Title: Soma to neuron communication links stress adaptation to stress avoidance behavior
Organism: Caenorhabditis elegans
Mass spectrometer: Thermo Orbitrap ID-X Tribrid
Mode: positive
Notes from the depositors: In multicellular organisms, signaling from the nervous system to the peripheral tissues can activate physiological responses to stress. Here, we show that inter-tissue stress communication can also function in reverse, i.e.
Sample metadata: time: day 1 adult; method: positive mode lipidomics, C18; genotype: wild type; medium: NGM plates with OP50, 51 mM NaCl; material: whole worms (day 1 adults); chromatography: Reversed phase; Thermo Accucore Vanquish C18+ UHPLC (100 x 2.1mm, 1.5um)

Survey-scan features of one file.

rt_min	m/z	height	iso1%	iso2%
5.62	450.3060	1.9e5	-	-
5.64	798.5281	8.3e5	46	-
5.64	836.5430	7.6e5	56	-
5.64	702.2134	4.3e5	49	29
5.64	786.5638	2.0e5	-	-
5.67	364.2329	5.2e5	-	-
5.67	352.2329	3.2e5	-	-
5.69	733.9494	3.8e5	95	-
5.69	736.4912	3.1e5	48	-
5.69	1466.8904	2.0e5	94	57
5.72	404.2642	4.4e5	-	-
5.72	796.4887	4.2e5	60	-
5.72	824.5788	3.6e5	59	-
5.72	460.4149	2.9e5	-	-
5.72	386.2537	2.0e5	-	-
5.74	524.3710	9.4e5	27	-
5.74	415.3570	5.0e5	32	-
5.74	784.5485	4.5e5	54	-
5.74	796.5122	3.9e5	52	-
5.77	780.5175	4.5e5	43	-
5.77	778.5015	2.2e5	39	-
5.79	840.5749	9.7e5	48	14
5.79	338.3418	4.9e5	25	-
5.79	679.5619	3.5e5	-	-
5.79	818.5329	2.7e5	49	-
5.82	808.5487	6.0e5	53	-
5.82	826.5589	5.7e5	48	-
5.82	536.4097	3.0e5	-	-
5.82	388.2693	2.8e5	-	-
5.82	462.3060	2.4e5	-	-
5.82	494.2959	2.1e5	-	-
5.84	824.5221	1.7e6	56	15
5.84	473.3178	1.2e6	28	-
5.84	560.4229	6.5e5	32	-
5.84	518.3759	6.0e5	34	-
5.84	760.5122	2.9e5	54	-
5.84	574.4388	2.3e5	-	-
5.84	531.3714	2.2e5	-	-
5.87	816.4808	1.4e6	52	16
5.87	762.5065	4.8e5	46	-
5.87	870.5489	3.3e5	56	-
5.87	426.4305	3.2e5	-	-
5.89	724.4909	1.6e6	41	9
5.89	790.5590	2.3e5	55	-
5.92	861.5512	3.3e5	91	-
5.92	804.5752	2.7e5	-	-
5.92	430.4253	2.2e5	-	-
5.92	917.5995	1.9e5	152	-
5.95	816.5745	1.7e6	62	-
5.95	484.4359	7.0e5	32	-
5.95	1291.8251	2.9e5	96	-
5.95	646.6666	1.9e5	-	-
5.97	834.5041	1.8e6	53	17
5.97	870.5753	4.7e5	64	-
5.97	846.5640	3.8e5	47	-
5.97	774.5643	2.3e5	-	-
6.00	777.4462	4.2e5	-	-
6.00	810.5644	3.4e5	38	-
6.02	828.5753	4.3e5	46	-
6.02	788.5801	2.5e5	51	-
6.02	804.4683	2.2e5	-	-
6.05	410.3991	5.0e5	-	-
6.05	504.3607	3.2e5	-	-
6.05	546.4071	2.3e5	-	-
6.07	476.3291	7.3e5	20	-
6.07	800.5726	5.9e5	48	-
6.07	712.4910	5.7e5	44	-
6.07	800.4831	4.1e5	-	-
6.07	459.3022	3.4e5	-	-
6.10	858.5748	2.2e6	56	15
6.10	784.5122	2.9e5	55	-
6.10	838.4775	2.3e5	55	-
6.10	792.5375	2.2e5	28	-
6.12	824.5433	9.0e5	55	-
6.15	798.5641	9.8e5	49	54
6.15	760.5484	6.3e5	57	-
6.15	766.5019	2.5e5	-	-
6.17	826.5949	4.3e5	39	-
6.17	861.2172	2.5e5	159	-
6.20	822.5639	1.5e6	53	-
6.20	662.4755	3.2e5	-	-
6.20	1291.3229	2.6e5	147	-
6.20	646.4157	2.1e5	63	-
6.22	1206.7492	5.2e5	146	-
6.22	580.4336	2.7e5	-	-
6.22	792.4808	2.3e5	-	-
6.25	413.2660	6.9e5	-	-
6.25	825.5255	4.5e5	-	-
6.25	774.5275	4.3e5	53	-
6.25	818.5900	3.8e5	47	-
6.25	804.8351	3.5e5	127	-
6.25	844.5461	3.0e5	-	-
6.25	341.1569	2.9e5	-	-
6.25	329.1569	2.5e5	-	-
6.25	295.1150	2.3e5	-	-
6.25	756.5167	2.3e5	-	-
6.25	353.1569	2.0e5	-	-
6.25	357.1519	1.9e5	-	-
6.28	383.3307	1.1e6	29	-
6.28	810.5043	8.1e5	45	-
6.28	419.3494	5.7e5	-	-
6.28	806.5324	4.0e5	36	-
6.28	874.5562	3.7e5	74	-
6.28	442.4252	3.4e5	43	-
6.28	319.3358	3.3e5	-	-
6.28	339.1413	3.2e5	-	-
6.28	385.1832	3.0e5	-	-
6.28	782.5322	2.9e5	-	-
6.28	960.1115	2.9e5	97	-
6.28	808.4887	2.6e5	-	-
6.28	438.2696	2.4e5	-	-
6.28	441.2094	2.3e5	-	-
6.28	397.1831	2.2e5	-	-
6.28	383.1675	2.0e5	-	-
6.28	345.1518	2.0e5	-	-
6.28	415.1937	1.9e5	-	-
6.30	852.5744	1.9e6	50	14
6.30	786.5063	6.8e5	52	-
6.30	834.5632	6.2e5	49	-
6.30	824.5786	5.4e5	55	-
6.30	836.5793	3.3e5	50	-
6.30	478.3009	2.6e5	-	-
6.30	365.3201	2.2e5	-	-
6.33	422.2747	2.4e5	-	-
6.35	804.5747	3.4e5	46	-
6.35	446.3112	2.2e5	-	-
6.35	388.2330	2.2e5	-	-
6.35	308.2947	2.1e5	-	-
6.38	748.4908	4.4e5	50	-
6.38	700.4910	3.1e5	40	-
6.40	465.3182	4.1e5	-	-
6.40	306.1910	3.6e5	-	-
6.40	488.3945	3.2e5	36	-
6.40	419.3154	3.0e5	-	-
6.40	348.2380	2.6e5	-	-
6.43	460.3631	1.4e6	26	-
6.43	818.4964	4.6e5	53	-
6.43	345.3362	3.4e5	-	-
6.45	758.4750	1.4e6	49	20
6.45	798.5042	1.1e6	55	-
6.45	411.3831	4.4e5	32	-
6.45	486.4516	4.0e5	-	-
6.45	802.5953	2.6e5	-	-
6.48	812.5434	3.5e5	72	-
6.50	886.5965	5.4e5	-	-
6.50	538.3864	5.3e5	-	-
6.50	814.5600	2.1e5	-	-
6.53	837.5277	6.4e5	63	-
6.53	1250.2934	4.9e5	119	-
6.53	432.7458	2.2e5	-	-
6.55	826.4712	1.1e6	53	-
6.55	838.5584	1.0e6	38	-
6.55	774.5060	5.1e5	35	-
6.58	826.4964	2.1e6	52	-
6.58	826.4563	6.5e5	46	-
6.58	913.6411	3.8e5	69	-
6.58	825.8947	3.6e5	55	-
6.58	927.6579	3.3e5	59	-
6.58	943.6517	2.8e5	67	-
6.58	845.5111	2.2e5	108	-
6.63	827.1846	2.8e5	-	-
6.66	838.0284	5.8e5	-	-
6.66	864.4941	2.6e5	-	-
6.68	1365.9563	2.3e6	99	49
6.68	776.5427	3.0e5	-	-
6.68	824.5768	2.5e5	-	-
6.68	846.5634	2.2e5	-	-
6.68	316.1753	1.8e5	-	-
6.71	676.4907	4.6e5	30	-
6.71	1341.9549	2.8e5	-	-
6.71	322.1859	1.9e5	-	-
6.73	852.5738	4.1e5	51	-
6.73	840.5727	3.1e5	57	-
6.73	810.5629	2.7e5	-	-
6.73	413.2660	2.3e5	-	-
6.73	316.2117	2.2e5	-	-
6.73	836.5792	2.1e5	-	-
6.76	786.5640	2.0e6	44	15
6.76	822.5635	9.0e5	60	-
6.76	820.5483	8.3e5	42	-
6.76	762.5069	2.3e5	53	-
6.76	436.2539	2.3e5	-	-
6.76	402.2483	1.9e5	-	-
6.78	955.9445	2.6e5	-	-
6.78	302.1960	2.5e5	-	-
6.78	829.5825	2.0e5	-	-
6.78	283.1539	1.9e5	-	-
6.81	460.3631	1.2e6	-	-
6.81	612.1631	2.8e5	47	33
6.81	255.1226	2.3e5	-	-
6.81	448.2902	2.2e5	26	-
6.81	717.2109	2.0e5	-	-
6.81	748.4881	1.9e5	40	-
6.83	808.5477	2.7e5	60	-
6.83	334.2223	2.5e5	-	-
6.83	404.2641	2.5e5	-	-
6.86	714.5065	1.5e6	43	13
6.86	830.5893	6.0e5	49	-
6.86	834.5039	5.8e5	50	-
6.86	870.5752	4.0e5	53	-
6.86	346.2222	3.6e5	-	-
6.86	255.1590	2.0e5	-	-
6.88	836.5193	9.0e5	57	-
6.88	774.5056	5.3e5	67	-
6.88	872.5906	4.8e5	57	25
6.88	734.4756	2.0e5	54	-
6.91	800.5793	3.9e5	63	-
6.91	776.2324	3.0e5	54	33
6.91	842.5898	2.8e5	69	-
6.91	380.2277	2.5e5	-	-
6.91	274.1648	2.5e5	-	-
6.91	384.3836	2.3e5	-	-
6.94	446.3626	3.8e5	24	-
6.94	436.3419	3.3e5	-	-
6.94	661.5276	2.2e5	-	-
6.99	418.2434	2.2e5	-	-
6.99	919.6525	1.9e5	69	-
7.01	802.4735	3.7e5	45	-
7.01	825.0216	2.5e5	-	-
7.04	803.5799	6.6e5	-	-
7.04	1214.2938	3.6e5	152	-
7.04	889.6423	2.6e5	81	-
7.06	702.5065	1.5e6	38	12
7.06	1241.9404	6.9e5	85	36
7.06	814.0294	5.1e5	21	-
7.06	664.4909	2.3e5	-	-
7.06	798.5276	2.1e5	69	-
7.09	840.4928	3.2e5	45	-
7.11	432.2589	1.9e5	-	-
7.14	812.5197	1.4e6	-	-
7.14	318.1910	5.4e5	-	-
7.14	436.3419	3.3e5	-	-
7.14	758.5328	2.8e5	53	-
7.14	350.2172	2.7e5	-	-
7.14	390.2485	2.5e5	-	-
7.14	852.5737	2.4e5	-	-
7.14	360.2379	2.3e5	-	-
7.14	899.2278	2.3e5	118	-
7.14	778.5574	2.1e5	-	-
7.14	408.2588	1.9e5	-	-
7.17	848.5911	6.7e5	59	27
7.17	774.5642	2.9e5	54	-
7.17	332.2065	2.1e5	-	-
7.17	798.5636	1.9e5	-	-
7.19	750.5067	6.5e5	47	-
7.19	620.4914	6.2e5	42	-
7.24	816.5537	1.2e6	49	19
7.24	427.3780	5.1e5	31	-
7.24	839.5418	4.1e5	117	-
7.27	800.5797	1.8e6	45	-
7.27	1253.3179	4.5e5	115	-
7.27	828.4567	2.4e5	-	-
7.27	684.4593	2.3e5	-	-
7.27	712.4904	2.0e5	53	-
7.29	824.5778	3.2e5	62	-
7.29	945.6689	3.0e5	53	-
7.32	828.6190	1.1e6	36	17
7.32	484.4355	4.2e5	26	-
7.32	828.4717	4.1e5	48	-
7.32	915.6594	4.0e5	68	-
7.32	929.6750	3.3e5	60	-
7.34	788.5220	2.5e6	48	-
7.34	414.4303	1.6e6	29	-
7.34	828.5944	1.4e6	57	-
7.34	361.3827	1.2e6	27	-
7.34	440.4460	4.2e5	-	-
7.34	584.4518	3.6e5	-	-
7.34	866.5102	3.3e5	68	-
7.37	419.3857	1.2e6	29	-
7.37	442.4617	8.3e5	-	-
7.37	443.4649	4.0e5	-	-
7.37	874.5438	3.0e5	-	-
7.39	822.5627	4.5e5	-	-
7.39	420.2590	3.1e5	-	-
7.39	763.5073	2.6e5	-	-
7.42	399.3831	2.4e6	26	-
7.42	883.5326	4.4e5	46	-
7.42	730.5287	4.2e5	-	-
7.42	798.5761	3.2e5	44	-
7.42	623.5029	2.6e5	-	-
7.42	1480.0372	2.5e5	86	-
7.42	813.5229	2.5e5	-	-
7.42	928.5896	2.0e5	-	-
7.44	810.5756	1.6e6	59	23
7.44	702.5065	9.4e5	55	13
7.44	690.5065	6.1e5	42	11
7.44	1492.0368	5.7e5	76	34
7.44	436.3419	3.4e5	-	-
7.44	888.5166	2.6e5	47	-
7.44	753.4804	2.2e5	-	-
7.47	760.5480	2.8e5	50	-
7.50	366.3729	3.2e5	26	-
7.50	304.1753	2.2e5	-	-
7.50	288.1805	1.9e5	-	-
7.52	836.5911	1.2e6	51	16
7.52	862.6061	5.1e5	-	-
7.52	776.5228	4.6e5	60	-
7.52	778.5744	3.5e5	-	-
7.52	376.2328	3.3e5	-	-
7.55	800.5197	2.2e6	48	-
7.55	722.4753	6.8e5	45	13
7.57	814.5375	1.8e6	49	-
7.57	778.5849	4.0e5	43	-
7.57	778.5001	3.4e5	35	-
7.57	874.6066	2.6e5	49	-
7.57	840.5740	2.1e5	-	-
7.57	301.1644	2.0e5	-	-
7.60	838.5349	5.1e5	-	-
7.60	482.4050	2.1e5	-	-
7.62	852.5736	5.0e5	49	24
7.62	815.0376	2.3e5	-	-
7.62	779.4935	2.2e5	-	-
7.65	729.5256	2.3e6	-	-
7.67	828.6044	1.1e6	53	-
7.67	828.5118	6.8e5	40	-
7.67	839.5407	4.7e5	64	-
7.67	828.4864	4.7e5	53	-
7.67	678.5068	2.5e5	45	-
7.67	1228.8121	2.3e5	-	-
7.67	866.5098	2.1e5	54	-
7.67	915.6587	2.1e5	72	-
7.67	945.6695	2.0e5	41	-
7.70	886.6062	2.2e6	56	19
7.70	758.5331	2.9e5	51	-
7.70	748.4906	2.2e5	51	-
7.70	782.4970	2.1e5	-	-
7.75	738.5067	9.6e5	44	-
7.75	760.5479	1.9e5	65	-
7.77	670.4677	1.0e6	45	-
7.77	690.5066	8.4e5	42	12
7.77	698.4989	5.6e5	44	-
7.77	788.5793	4.8e5	47	18
7.77	711.4947	3.3e5	43	-
7.77	320.2067	2.2e5	-	-
7.77	782.5323	2.1e5	50	-
7.80	854.5687	2.3e6	61	22
7.80	362.2173	6.5e5	-	-
7.80	736.4915	5.3e5	46	-
7.80	436.3421	3.3e5	32	-
7.80	1456.9879	2.8e5	104	-
7.80	364.2329	2.5e5	-	-
7.80	808.4875	2.1e5	-	-
7.80	448.2904	2.0e5	-	-
7.80	374.2172	2.0e5	-	-
7.82	790.5382	8.0e5	46	-
7.82	812.5435	3.5e5	61	-
7.82	718.5291	3.3e5	17	-
7.82	726.5069	2.7e5	39	-
7.82	350.2173	2.7e5	-	-
7.82	334.2223	1.9e5	-	-
7.88	862.6065	2.6e6	51	17
7.88	834.5622	2.6e5	55	-
7.90	827.0391	2.0e5	-	-
7.93	710.4755	1.8e6	47	12
7.93	696.4829	4.1e5	48	90
7.93	1483.0038	2.2e5	110	-
7.95	814.5366	9.7e5	79	-
7.95	816.0454	5.0e5	-	-
7.95	1217.3175	3.2e5	159	-
7.95	842.5104	2.7e5	58	-
7.95	707.5697	2.3e5	56	-
7.98	804.5044	1.7e6	60	15
7.98	805.5073	1.0e6	18	-
7.98	805.5964	6.1e5	-	-
7.98	804.6310	4.1e5	-	-
7.98	891.6560	3.0e5	76	-
8.00	1198.3094	2.9e5	82	-
8.00	905.6730	2.8e5	46	-
8.00	803.9400	2.1e5	106	-
8.03	804.6034	1.8e6	49	-
8.05	766.5746	9.6e5	-	-
8.05	804.4894	6.8e5	53	-
8.05	796.5345	2.5e5	139	-
8.08	1482.0524	5.1e5	114	-
8.08	354.3730	4.1e5	-	-
8.08	1179.3026	2.9e5	135	-
8.08	778.0288	2.6e5	-	-
8.10	766.5017	1.2e6	48	-
8.10	767.4953	7.2e5	-	-
8.10	766.5968	5.7e5	-	-
8.10	766.4652	2.7e5	-	-
8.10	853.6450	2.5e5	-	-
8.13	824.5910	1.7e6	50	19
8.15	736.4917	9.4e5	58	-
8.15	839.5547	8.5e5	35	-
8.18	776.5197	1.3e6	48	-
8.18	786.5068	1.1e6	56	-
8.18	705.5544	6.8e5	39	-
8.18	686.4754	5.4e5	49	-
8.18	812.5907	4.5e5	50	-
8.18	406.2435	2.6e5	-	-
8.20	393.4091	5.4e5	-	-
8.20	394.4123	2.4e5	-	-
8.20	288.2532	2.3e5	-	-
8.20	836.5788	2.2e5	40	-
8.20	411.4194	2.1e5	-	-
8.23	436.3421	3.5e5	34	-
8.23	309.3264	2.9e5	-	-
8.23	413.2662	2.5e5	27	-
8.23	350.2173	2.0e5	-	-
